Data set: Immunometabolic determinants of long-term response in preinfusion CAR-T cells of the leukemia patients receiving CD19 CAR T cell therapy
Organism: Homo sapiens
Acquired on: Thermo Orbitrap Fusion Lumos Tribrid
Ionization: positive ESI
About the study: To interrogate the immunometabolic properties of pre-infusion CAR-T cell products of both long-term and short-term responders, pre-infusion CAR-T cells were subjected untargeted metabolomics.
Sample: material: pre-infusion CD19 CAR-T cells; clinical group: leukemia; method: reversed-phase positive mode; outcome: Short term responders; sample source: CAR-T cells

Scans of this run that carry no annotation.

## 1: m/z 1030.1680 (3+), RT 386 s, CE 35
[159.0917]=83,[245.0960]=66,[344.1648]=83,[347.2298]=79,[475.2888]=55,[542.2300]=65,[574.3574]=48,[667.3346]=47,[740.8705]=56,[741.3710]=50,[866.4639]=45,[933.4606]=48,[994.5235]=42,[1024.8350]=66,[1050.9336]=43,[1123.5631]=55,[1147.5840]=100,[1148.5907]=49,[1333.6566]=48,[1334.6655]=49,[1366.6497]=42,[1594.8209]=47

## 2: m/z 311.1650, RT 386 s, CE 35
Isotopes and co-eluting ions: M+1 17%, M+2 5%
[84.9284]=1,[251.1255]=1,[253.1242]=1,[253.2755]=1,[293.1547]=2,[296.0652]=1,[311.1654]=100

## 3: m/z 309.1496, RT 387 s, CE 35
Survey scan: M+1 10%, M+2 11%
[97.1008]=2,[263.9061]=2,[309.1496]=100

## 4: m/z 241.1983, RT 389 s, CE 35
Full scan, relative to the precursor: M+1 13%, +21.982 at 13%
[67.0543]=5,[75.0260]=64,[93.0366]=100,[107.0854]=5,[115.0574]=7,[116.0527]=4,[164.7995]=4,[181.0097]=3,[213.1668]=4,[241.1987]=42

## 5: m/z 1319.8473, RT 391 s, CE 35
[178.2842]=62,[226.1189]=30,[272.1608]=100,[353.1462]=50,[371.1567]=45,[470.2256]=61,[488.2365]=26,[497.2731]=42,[568.3099]=39,[1316.5089]=17,[1319.8505]=47

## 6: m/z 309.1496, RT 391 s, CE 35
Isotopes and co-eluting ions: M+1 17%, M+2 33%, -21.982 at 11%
[65.0822]=1,[152.9121]=1,[230.9270]=2,[263.8081]=1,[263.9054]=2,[309.1497]=100

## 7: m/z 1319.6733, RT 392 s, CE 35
[178.2864]=100,[226.1188]=26,[272.1609]=91,[353.1462]=48,[371.1569]=48,[470.2257]=70,[488.2371]=26,[497.2732]=48,[568.3104]=44,[569.3138]=14,[1319.6829]=84

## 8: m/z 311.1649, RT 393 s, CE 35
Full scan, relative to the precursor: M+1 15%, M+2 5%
[68.0226]=1,[88.9277]=1,[126.9718]=1,[136.0618]=1,[145.0507]=1,[237.1098]=1,[293.1550]=2,[311.1655]=100

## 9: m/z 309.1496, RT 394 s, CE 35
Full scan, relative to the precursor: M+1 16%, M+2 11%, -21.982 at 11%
[64.0148]=2,[117.0972]=1,[141.8632]=1,[168.1057]=1,[191.9464]=1,[206.0535]=1,[286.9217]=2,[309.1497]=100

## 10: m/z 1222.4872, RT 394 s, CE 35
[178.2851]=4,[241.0825]=5,[312.1198]=4,[441.1636]=5,[755.3238]=12,[756.3257]=6,[769.4591]=6,[1219.7698]=8,[1219.9153]=6,[1220.0558]=5,[1220.1990]=8,[1220.3600]=5,[1222.4883]=100

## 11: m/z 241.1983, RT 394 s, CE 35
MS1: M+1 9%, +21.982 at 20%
[57.0697]=3,[75.0261]=78,[81.0698]=4,[93.0366]=100,[115.0574]=10,[151.0274]=3,[151.0863]=3,[213.1670]=6,[241.1989]=40

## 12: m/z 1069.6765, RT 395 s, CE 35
[178.2810]=4,[441.1617]=4,[755.3232]=9,[1053.2648]=8,[1053.4061]=12,[1053.5421]=4,[1067.1754]=4,[1067.2925]=7,[1067.4224]=8,[1067.5524]=21,[1067.6816]=18,[1067.8075]=7,[1067.9224]=4,[1069.6763]=100

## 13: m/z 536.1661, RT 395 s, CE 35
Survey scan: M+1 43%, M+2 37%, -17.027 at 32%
[73.0466]=7,[82.9887]=2,[91.0572]=7,[149.0449]=26,[159.8486]=2,[167.0553]=16,[221.0848]=4,[223.0642]=5,[225.0431]=5,[239.0952]=6,[281.0515]=31,[283.0309]=6,[297.0833]=3,[299.0622]=100,[344.9770]=24,[359.0290]=9,[397.9867]=2,[415.0375]=16,[453.2870]=2,[503.1086]=27,[519.1396]=9,[536.1675]=3

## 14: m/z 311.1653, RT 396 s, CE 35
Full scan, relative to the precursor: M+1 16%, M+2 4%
[75.0260]=1,[101.0726]=1,[123.0419]=1,[123.0801]=1,[126.9722]=1,[136.0615]=1,[137.0643]=1,[169.9920]=1,[170.0007]=1,[170.8555]=1,[256.0054]=1,[275.2218]=1,[281.2562]=1,[293.1553]=3,[311.1655]=100

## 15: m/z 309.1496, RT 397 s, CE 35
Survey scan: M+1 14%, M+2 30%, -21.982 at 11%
[94.0719]=1,[96.9413]=1,[309.1496]=100

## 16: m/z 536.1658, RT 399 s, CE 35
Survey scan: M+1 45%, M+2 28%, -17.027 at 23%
[73.0466]=7,[91.0571]=5,[145.9523]=2,[149.0448]=29,[167.0555]=15,[191.0768]=2,[221.0838]=5,[223.0630]=4,[225.0437]=4,[232.8261]=3,[239.0956]=7,[281.0512]=31,[283.0306]=5,[297.0817]=3,[299.0622]=100,[341.0185]=4,[344.9774]=18,[359.0289]=7,[415.0379]=18,[503.1086]=25,[519.1405]=9,[536.1673]=5

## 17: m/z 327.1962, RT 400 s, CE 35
[72.1063]=1,[73.0488]=1,[80.9477]=2,[94.8615]=1,[98.9840]=100,[125.0207]=6,[132.0501]=1,[141.0342]=3,[153.0523]=5,[167.0678]=3,[174.9921]=17,[179.0681]=2,[181.0839]=6,[225.0920]=2,[234.7776]=1,[239.1075]=3,[251.0003]=3,[252.1287]=1,[262.9291]=3,[297.0310]=1,[309.1498]=3,[327.1965]=62

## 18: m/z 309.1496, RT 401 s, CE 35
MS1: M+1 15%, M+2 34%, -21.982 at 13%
[60.9049]=1,[203.9235]=2,[286.9205]=2,[309.1496]=100

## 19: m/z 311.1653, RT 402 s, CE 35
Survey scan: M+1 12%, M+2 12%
[61.9325]=1,[75.0260]=2,[123.0415]=4,[126.8632]=1,[136.0614]=1,[137.0574]=2,[178.1677]=1,[201.1630]=1,[209.1496]=1,[237.1102]=4,[275.8094]=1,[293.1552]=3,[293.1947]=1,[311.1652]=100

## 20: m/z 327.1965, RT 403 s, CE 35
[90.8777]=2,[98.9839]=100,[125.0208]=9,[139.0364]=4,[141.0341]=3,[153.0521]=4,[167.0675]=3,[171.9850]=2,[174.9921]=19,[179.0687]=2,[181.0833]=8,[207.0994]=4,[225.0917]=3,[230.9112]=2,[235.9885]=2,[239.1072]=4,[250.9996]=2,[262.9281]=3,[272.3080]=2,[327.1964]=89

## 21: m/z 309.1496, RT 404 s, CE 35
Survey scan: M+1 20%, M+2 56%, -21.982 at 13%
[65.0119]=2,[215.7840]=2,[245.9317]=2,[289.7958]=2,[309.1496]=100

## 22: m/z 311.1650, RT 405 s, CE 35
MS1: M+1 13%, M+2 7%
[75.0259]=3,[93.0364]=1,[93.9269]=1,[123.0417]=3,[136.0616]=2,[137.0579]=2,[181.0836]=4,[251.1252]=2,[293.1548]=2,[311.1654]=100

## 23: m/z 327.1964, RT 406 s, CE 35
[97.0646]=2,[98.9840]=100,[124.0329]=2,[125.0208]=7,[139.0363]=5,[141.0340]=2,[153.0525]=4,[167.0675]=4,[174.9920]=15,[179.0670]=2,[181.0834]=9,[195.0994]=3,[207.0996]=3,[211.0762]=2,[221.1146]=3,[225.0918]=3,[251.0003]=4,[262.9290]=2,[275.8805]=2,[279.1754]=3,[309.1503]=3,[327.1964]=91

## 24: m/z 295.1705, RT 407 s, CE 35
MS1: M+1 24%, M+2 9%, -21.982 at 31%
[57.9653]=3,[64.0565]=3,[75.0260]=10,[89.8857]=4,[93.0365]=6,[112.0958]=3,[123.0420]=4,[134.8208]=3,[179.1042]=6,[192.1719]=4,[251.2795]=3,[277.1609]=4,[295.1708]=100

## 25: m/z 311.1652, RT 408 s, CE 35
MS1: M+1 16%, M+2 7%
[75.0260]=2,[93.0365]=3,[100.8722]=1,[123.0415]=2,[137.0575]=4,[152.0714]=2,[169.9937]=2,[179.9379]=2,[181.0836]=3,[185.0979]=2,[251.1264]=3,[293.1548]=3,[311.1655]=100

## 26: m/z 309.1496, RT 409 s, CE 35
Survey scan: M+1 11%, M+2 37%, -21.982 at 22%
[63.9234]=2,[80.9477]=3,[97.0803]=2,[108.8652]=2,[113.1030]=2,[140.9382]=2,[244.2222]=2,[309.1498]=100

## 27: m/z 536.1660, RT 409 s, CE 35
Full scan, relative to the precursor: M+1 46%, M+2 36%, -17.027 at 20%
[73.0467]=8,[91.0573]=4,[149.0449]=24,[167.0553]=22,[168.0142]=3,[221.0845]=5,[223.0635]=4,[225.0431]=5,[239.0950]=4,[265.0198]=3,[281.0513]=29,[283.0308]=3,[285.0096]=3,[297.0837]=3,[299.0622]=100,[341.0180]=4,[344.9768]=20,[359.0292]=11,[415.0374]=22,[503.1083]=28,[519.1394]=9,[536.1664]=4

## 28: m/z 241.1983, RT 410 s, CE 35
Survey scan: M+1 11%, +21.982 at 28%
[65.8879]=3,[67.0541]=3,[69.0568]=3,[75.0260]=92,[79.0543]=5,[81.0334]=4,[81.0697]=4,[93.0366]=100,[93.0699]=3,[95.0332]=3,[107.0852]=3,[109.1012]=3,[115.0573]=6,[116.0526]=4,[121.1011]=5,[137.1446]=3,[183.1817]=3,[199.9966]=3,[201.7787]=3,[213.1667]=6,[225.2084]=3,[241.1987]=50

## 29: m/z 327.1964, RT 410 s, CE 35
[68.8921]=2,[75.0259]=2,[93.0365]=2,[98.9840]=100,[100.1362]=2,[125.0207]=9,[139.0363]=5,[141.0336]=3,[153.0518]=4,[158.8912]=2,[167.0676]=5,[174.9921]=15,[181.0834]=9,[193.0836]=2,[207.0991]=4,[221.1156]=2,[239.1079]=2,[250.9992]=3,[263.9539]=2,[308.7266]=2,[309.1487]=2,[327.1965]=90

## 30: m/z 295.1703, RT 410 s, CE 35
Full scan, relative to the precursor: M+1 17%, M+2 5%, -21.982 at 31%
[58.0144]=3,[75.0259]=4,[93.0365]=3,[108.1415]=3,[117.0144]=3,[118.9277]=2,[121.8353]=3,[221.8288]=3,[233.7785]=3,[243.9022]=3,[295.1702]=100

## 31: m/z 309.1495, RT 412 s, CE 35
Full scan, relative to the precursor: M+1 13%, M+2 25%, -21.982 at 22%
[73.9448]=2,[104.9522]=2,[161.0977]=3,[179.8890]=3,[210.8321]=2,[286.9204]=3,[309.1496]=100

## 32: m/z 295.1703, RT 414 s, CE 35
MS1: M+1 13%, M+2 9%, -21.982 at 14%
[75.0259]=3,[80.9476]=2,[81.0696]=2,[93.0365]=4,[123.0752]=2,[149.9129]=2,[277.1611]=2,[295.1703]=100

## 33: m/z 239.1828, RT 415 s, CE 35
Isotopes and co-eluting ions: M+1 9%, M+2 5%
[55.0542]=5,[62.9898]=3,[67.0542]=3,[75.0259]=90,[77.0417]=5,[79.0541]=4,[81.0697]=7,[89.0595]=4,[93.0364]=100,[95.0853]=4,[107.0851]=3,[115.0571]=14,[116.0527]=5,[119.0524]=3,[123.0800]=4,[127.0574]=4,[129.0728]=8,[143.0891]=3,[155.0883]=3,[157.1046]=3,[163.1482]=4,[239.1826]=24

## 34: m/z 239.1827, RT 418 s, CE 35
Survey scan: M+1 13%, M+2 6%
[55.0542]=3,[67.0543]=2,[75.0260]=70,[77.0415]=3,[81.0699]=3,[89.0596]=2,[93.0366]=100,[93.0699]=4,[95.0855]=4,[109.1013]=3,[115.0573]=13,[116.0527]=3,[119.0525]=2,[123.0804]=3,[127.0576]=3,[129.0732]=6,[133.0680]=4,[155.0888]=3,[157.1045]=4,[163.1480]=4,[169.1047]=2,[239.1832]=16

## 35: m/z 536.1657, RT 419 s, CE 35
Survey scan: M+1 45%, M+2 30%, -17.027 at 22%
[73.0467]=9,[91.0572]=9,[149.0449]=32,[167.0553]=18,[221.0845]=5,[223.0638]=4,[225.0429]=8,[239.0953]=4,[266.9993]=3,[281.0514]=31,[283.0304]=6,[297.0815]=2,[299.0621]=100,[344.9771]=21,[359.0285]=8,[415.0371]=19,[445.9486]=2,[476.0116]=3,[503.1082]=24,[519.1393]=10,[533.1688]=3,[536.1660]=4

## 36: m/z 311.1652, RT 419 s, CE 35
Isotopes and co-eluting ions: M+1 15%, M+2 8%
[75.0259]=8,[79.9780]=2,[92.9606]=2,[93.0368]=6,[95.0854]=2,[109.1010]=2,[111.9598]=2,[136.0618]=3,[149.0967]=2,[184.8005]=2,[185.9044]=2,[293.1928]=4,[311.1654]=100

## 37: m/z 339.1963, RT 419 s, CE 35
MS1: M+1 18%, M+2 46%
[81.0696]=2,[95.0853]=3,[97.1011]=2,[135.1164]=2,[252.9509]=2,[264.8539]=2,[273.2911]=2,[275.0986]=3,[304.3072]=2,[305.1423]=2,[309.1873]=3,[318.9767]=2,[322.3194]=4,[326.0295]=2,[339.1965]=100

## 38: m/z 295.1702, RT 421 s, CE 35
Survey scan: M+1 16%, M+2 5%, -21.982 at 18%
[75.0261]=2,[93.0367]=3,[94.9028]=1,[150.0571]=1,[189.1683]=2,[219.0754]=1,[242.7621]=2,[295.1704]=100

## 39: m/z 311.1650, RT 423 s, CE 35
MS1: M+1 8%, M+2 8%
[69.0698]=3,[75.0260]=10,[93.0365]=9,[121.1012]=3,[146.0870]=3,[164.9090]=3,[207.2498]=3,[252.0213]=3,[293.1550]=3,[311.1655]=100

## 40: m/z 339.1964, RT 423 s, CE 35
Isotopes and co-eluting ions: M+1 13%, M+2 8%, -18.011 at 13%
[69.0698]=3,[71.8843]=2,[79.8782]=2,[83.0855]=4,[88.1222]=2,[93.0364]=2,[106.0732]=6,[121.1015]=2,[122.8303]=2,[161.1326]=2,[269.7857]=2,[293.1548]=3,[322.3192]=3,[325.7917]=2,[339.1970]=100

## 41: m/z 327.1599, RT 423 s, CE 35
[70.0853]=2,[98.9841]=100,[106.9554]=2,[121.0627]=6,[123.0415]=4,[125.0210]=7,[127.9589]=2,[137.0573]=8,[165.9966]=2,[167.0681]=8,[174.9924]=14,[181.0839]=11,[187.0894]=2,[193.9035]=2,[197.0788]=8,[235.1307]=3,[241.0881]=2,[250.9999]=3,[262.9291]=3,[279.1752]=2,[283.0728]=2,[327.1609]=15

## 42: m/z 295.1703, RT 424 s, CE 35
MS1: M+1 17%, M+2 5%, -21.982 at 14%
[75.0260]=2,[93.0365]=2,[97.9796]=1,[110.0542]=1,[185.1944]=1,[284.2271]=1,[285.2719]=1,[295.1704]=100

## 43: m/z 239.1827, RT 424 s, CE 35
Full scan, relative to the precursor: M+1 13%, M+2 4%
[55.0541]=5,[59.0311]=4,[75.0259]=81,[77.0416]=4,[81.0697]=5,[93.0365]=100,[93.0698]=3,[95.0854]=4,[115.0572]=15,[116.0524]=5,[119.0522]=4,[123.0803]=3,[127.0573]=3,[129.0729]=5,[133.0678]=4,[143.0885]=2,[155.0882]=2,[157.1039]=2,[163.1483]=3,[169.1043]=3,[221.1718]=3,[239.1828]=18

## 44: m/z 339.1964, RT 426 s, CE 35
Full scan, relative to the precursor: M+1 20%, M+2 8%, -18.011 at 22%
[69.0697]=2,[75.0260]=3,[81.0699]=3,[83.0854]=4,[97.1010]=2,[124.9864]=2,[165.0909]=2,[220.9038]=2,[241.0569]=2,[293.1554]=4,[322.3185]=2,[339.1965]=100

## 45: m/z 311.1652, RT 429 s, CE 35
[58.0561]=3,[75.0071]=3,[75.0259]=9,[76.9665]=3,[81.0697]=5,[93.0365]=10,[93.0695]=3,[95.0491]=4,[107.0853]=4,[112.0123]=3,[117.0367]=3,[135.0801]=4,[136.0612]=4,[269.8245]=3,[275.2010]=8,[293.1939]=5,[293.2110]=8,[311.1654]=100

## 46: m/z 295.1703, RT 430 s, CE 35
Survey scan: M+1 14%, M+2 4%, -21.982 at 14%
[75.0260]=1,[78.8985]=1,[79.9521]=1,[79.9574]=1,[84.9227]=1,[90.9765]=1,[93.0366]=1,[215.2637]=1,[277.1620]=1,[282.1846]=1,[295.1703]=100

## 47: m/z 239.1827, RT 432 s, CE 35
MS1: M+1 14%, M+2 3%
[55.0542]=3,[59.0311]=4,[67.0541]=3,[67.0824]=2,[75.0260]=82,[77.0229]=5,[81.0698]=4,[83.0856]=2,[92.0428]=2,[93.0366]=100,[95.0334]=5,[95.0855]=3,[97.9769]=2,[109.1013]=2,[115.0573]=9,[116.0526]=6,[129.0729]=2,[130.9665]=2,[168.1263]=2,[187.0735]=2,[209.1612]=2,[213.1670]=6

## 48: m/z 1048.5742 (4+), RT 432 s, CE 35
[217.1369]=80,[801.4191]=54,[872.4554]=59,[985.5394]=48,[1020.8981]=48,[1021.2319]=46,[1048.5765]=78,[1069.9227]=86,[1070.2565]=85,[1070.5895]=42,[1107.6157]=80,[1107.9502]=83,[1108.2839]=46,[1131.2953]=70,[1131.6292]=100,[1131.9633]=59,[1211.6749]=53,[1212.0095]=79,[1212.3447]=52,[1315.7388]=46,[1316.2406]=67,[1316.7402]=64

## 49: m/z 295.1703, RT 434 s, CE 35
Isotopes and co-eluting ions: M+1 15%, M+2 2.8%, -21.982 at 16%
[75.0259]=1,[93.0366]=1,[189.1086]=1,[213.1044]=1,[277.1622]=1,[295.1703]=100

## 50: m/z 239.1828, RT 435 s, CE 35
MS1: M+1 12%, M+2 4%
[55.0542]=5,[61.0103]=2,[67.0542]=3,[75.0260]=57,[77.0416]=3,[81.0698]=5,[93.0366]=100,[93.0698]=2,[95.0159]=2,[95.0855]=3,[111.0472]=2,[115.0574]=15,[116.0526]=14,[127.0576]=2,[129.0731]=5,[133.0680]=5,[143.0890]=2,[155.0889]=2,[157.1044]=3,[163.1482]=3,[169.1044]=3,[239.1830]=17

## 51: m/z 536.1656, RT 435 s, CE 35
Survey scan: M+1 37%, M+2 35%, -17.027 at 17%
[73.0466]=14,[91.0572]=7,[117.1063]=3,[147.8446]=2,[149.0448]=27,[167.0553]=16,[221.0845]=5,[223.0641]=6,[225.0431]=7,[239.0951]=4,[261.2913]=3,[281.0513]=37,[283.0309]=7,[299.0621]=100,[344.9770]=21,[359.0288]=8,[415.0374]=17,[435.2628]=3,[436.7964]=3,[503.1083]=29,[519.1402]=10,[536.1663]=6

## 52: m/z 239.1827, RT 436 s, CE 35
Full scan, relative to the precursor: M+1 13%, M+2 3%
[55.0541]=2,[59.0311]=2,[62.9898]=2,[67.0542]=2,[75.0259]=70,[77.0227]=5,[77.0417]=2,[81.0697]=3,[93.0364]=100,[95.0156]=2,[95.0333]=7,[95.0852]=2,[106.0434]=1,[115.0572]=6,[116.0525]=4,[117.0536]=2,[118.1002]=1,[119.0519]=2,[121.1010]=2,[213.1667]=6

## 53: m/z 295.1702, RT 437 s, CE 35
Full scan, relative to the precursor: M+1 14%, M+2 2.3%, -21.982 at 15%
[63.9561]=1,[79.0542]=1,[85.0646]=1,[93.0365]=1,[121.1008]=1,[180.2224]=1,[192.9635]=1,[193.9803]=1,[295.1702]=100

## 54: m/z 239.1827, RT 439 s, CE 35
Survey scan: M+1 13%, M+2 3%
[55.0541]=5,[59.0310]=2,[67.0540]=2,[69.0697]=2,[75.0259]=61,[77.0415]=2,[81.0697]=4,[93.0364]=100,[95.0854]=3,[115.0572]=16,[116.0525]=14,[119.0522]=3,[121.1009]=2,[127.0574]=2,[129.0729]=6,[133.0677]=6,[143.0887]=3,[157.1042]=3,[163.1483]=2,[169.1042]=3,[211.1516]=2,[239.1829]=19

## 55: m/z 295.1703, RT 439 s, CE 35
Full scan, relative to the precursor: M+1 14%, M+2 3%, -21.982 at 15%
[75.0259]=1,[90.9765]=1,[295.1703]=100

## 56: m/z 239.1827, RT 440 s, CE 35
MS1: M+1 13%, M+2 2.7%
[55.0540]=2,[59.0311]=3,[67.0542]=2,[69.0698]=1,[75.0260]=79,[76.0256]=2,[77.0228]=5,[77.0417]=3,[80.8682]=1,[81.0699]=3,[93.0365]=100,[95.0333]=8,[95.0855]=3,[109.1010]=2,[115.0573]=5,[116.0525]=5,[119.0523]=2,[129.0728]=2,[133.0675]=2,[159.1545]=1,[213.1666]=6,[223.1883]=2

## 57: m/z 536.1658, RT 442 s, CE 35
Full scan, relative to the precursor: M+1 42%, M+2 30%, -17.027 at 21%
[73.0465]=11,[91.0572]=8,[122.8352]=3,[149.0448]=29,[167.0552]=16,[221.0846]=5,[223.0638]=5,[225.0432]=5,[239.0952]=7,[265.0186]=3,[266.9995]=3,[281.0514]=39,[283.0304]=5,[299.0622]=100,[344.9771]=18,[359.0290]=10,[415.0377]=20,[503.1079]=26,[515.7111]=3,[519.1389]=9,[536.1664]=7

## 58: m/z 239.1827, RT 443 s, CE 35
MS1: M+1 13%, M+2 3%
[55.0541]=4,[59.0310]=2,[69.0697]=2,[75.0259]=57,[77.0416]=2,[81.0697]=4,[93.0365]=100,[93.0697]=2,[95.0854]=3,[115.0572]=19,[116.0525]=15,[119.0522]=2,[121.1010]=2,[127.0573]=2,[129.0729]=6,[133.0679]=6,[143.0887]=3,[157.1043]=4,[163.1482]=3,[169.1043]=3,[221.1724]=2,[239.1829]=21

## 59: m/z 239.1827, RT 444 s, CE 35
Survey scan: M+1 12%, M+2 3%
[59.0311]=3,[69.0698]=2,[75.0259]=76,[76.0294]=2,[77.0227]=5,[77.0415]=3,[77.0457]=1,[81.0698]=2,[93.0364]=100,[93.0696]=2,[95.0333]=8,[95.0855]=3,[115.0573]=8,[116.0524]=7,[117.0541]=2,[119.0522]=4,[121.1010]=2,[131.0523]=2,[157.1225]=1,[213.1670]=7,[217.9689]=1

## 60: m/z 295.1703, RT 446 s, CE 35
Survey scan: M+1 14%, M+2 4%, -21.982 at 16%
[277.1622]=1,[295.1703]=100

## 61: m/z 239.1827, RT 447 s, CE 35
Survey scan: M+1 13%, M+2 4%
[55.0541]=5,[67.0541]=3,[75.0260]=71,[81.0697]=4,[93.0365]=100,[93.0698]=2,[95.0854]=3,[115.0572]=16,[116.0525]=7,[119.0522]=3,[129.0730]=7,[133.0679]=6,[135.1167]=2,[141.0731]=3,[143.0886]=4,[155.0888]=3,[157.1043]=5,[163.1481]=4,[169.1043]=3,[211.1514]=2,[221.1724]=3,[239.1829]=29

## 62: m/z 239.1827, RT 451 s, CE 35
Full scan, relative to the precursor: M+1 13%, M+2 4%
[55.0541]=7,[69.0697]=4,[75.0259]=69,[77.0415]=3,[81.0697]=5,[93.0365]=100,[95.0854]=3,[115.0572]=15,[116.0525]=6,[121.1010]=3,[127.0572]=4,[129.0729]=7,[133.0678]=4,[141.0731]=3,[143.0886]=3,[155.0887]=4,[157.1045]=4,[163.1480]=4,[169.1044]=3,[211.1513]=3,[221.1722]=3,[239.1830]=23

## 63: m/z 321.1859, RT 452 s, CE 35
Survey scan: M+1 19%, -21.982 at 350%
[66.0824]=2,[107.9264]=2,[113.8850]=2,[209.1623]=2,[299.0614]=3,[321.1861]=100
